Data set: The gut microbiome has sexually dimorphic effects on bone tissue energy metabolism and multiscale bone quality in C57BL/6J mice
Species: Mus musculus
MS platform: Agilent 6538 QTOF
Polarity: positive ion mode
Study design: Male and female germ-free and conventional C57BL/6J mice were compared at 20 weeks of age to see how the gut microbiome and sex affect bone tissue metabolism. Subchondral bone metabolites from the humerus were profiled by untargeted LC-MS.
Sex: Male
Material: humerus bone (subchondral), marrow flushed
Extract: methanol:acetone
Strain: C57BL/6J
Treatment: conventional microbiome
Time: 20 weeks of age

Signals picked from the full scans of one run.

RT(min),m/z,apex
20.59,135.001,1.9e3
20.59,153.000,1.6e3
20.59,243.936,1.4e3
20.59,143.995,1.3e3
20.62,134.988,2.0e3
20.62,134.891,1.5e3
20.62,114.914,1.3e3
20.64,176.986,1.5e3
20.64,112.987,1.2e3
20.64,1543.933,1.1e3
20.66,102.951,2.3e3
20.66,191.938,1.4e3
20.69,217.103,4.2e3
20.69,126.961,1.9e3
20.69,126.062,1.4e3
20.73,115.975,2.4e3
20.73,217.954,1.6e3
20.73,142.958,1.3e3
20.75,149.042,2.0e3
20.75,130.962,1.5e3
20.75,369.345,1.1e3
20.78,158.972,2.6e3
20.78,137.958,2.4e3
20.80,195.909,4.0e3
20.80,285.271,2.0e3
20.80,178.024,1.2e3
20.80,100.074,1.2e3
20.80,149.021,1.1e3
20.82,120.968,4.6e3
20.82,305.148,1.5e3
20.84,105.940,1.7e3
20.87,158.976,3.2e3
20.87,124.012,2.2e3
20.87,285.276,1.8e3
20.87,245.095,1.5e3
20.87,204.884,1.2e3
20.89,217.097,3.0e3
20.89,156.957,1.6e3
20.89,297.164,1.2e3
20.94,214.915,2.5e3
20.94,138.097,1.8e3
20.94,240.953,1.4e3
20.94,152.901,1.3e3
20.96,120.964,5.6e3
20.96,116.992,2.8e3
20.96,110.974,2.0e3
20.96,116.947,1.2e3
20.98,158.972,3.3e3
20.98,130.982,2.2e3
20.98,111.943,2.0e3
20.98,109.099,2.0e3
20.98,126.124,1.6e3
20.98,112.987,1.5e3
20.98,220.932,1.3e3
21.00,161.977,1.7e3
21.00,111.940,1.7e3
21.00,110.056,1.7e3
21.00,193.972,1.4e3
21.00,158.946,1.2e3
21.00,369.345,9.2e2
21.03,145.925,1.4e3
21.03,193.923,1.2e3
21.05,217.103,4.2e3
21.05,114.985,1.4e3
21.05,113.935,1.3e3
21.05,133.908,1.2e3
21.07,201.883,1.7e3
21.09,383.195,1.2e3
21.09,1543.936,1.0e3
21.12,132.063,1.7e3
21.14,226.943,1.8e3
21.14,301.134,1.7e3
21.16,1221.974,2.2e3
21.16,132.936,1.9e3
21.16,153.000,1.5e3
21.16,208.906,1.0e3
21.19,120.078,2.1e3
21.19,146.077,9.7e2
21.19,152.901,9.6e2
21.19,267.113,8.9e2
21.21,126.062,1.7e3
21.23,353.263,3.1e3
21.23,158.976,2.5e3
21.23,425.210,2.1e3
21.23,305.239,1.6e3
21.23,134.997,1.5e3
21.23,116.958,9.2e2
21.25,295.188,1.6e3
21.25,100.074,1.5e3
21.25,288.918,1.2e3
21.25,291.187,1.2e3
21.28,257.242,4.4e3
21.28,244.915,1.3e3
21.28,239.234,1.2e3
21.28,112.072,1.2e3
21.30,130.998,3.3e3
21.30,413.261,3.1e3
21.30,269.129,1.5e3
21.30,114.088,1.4e3
21.30,128.069,1.1e3
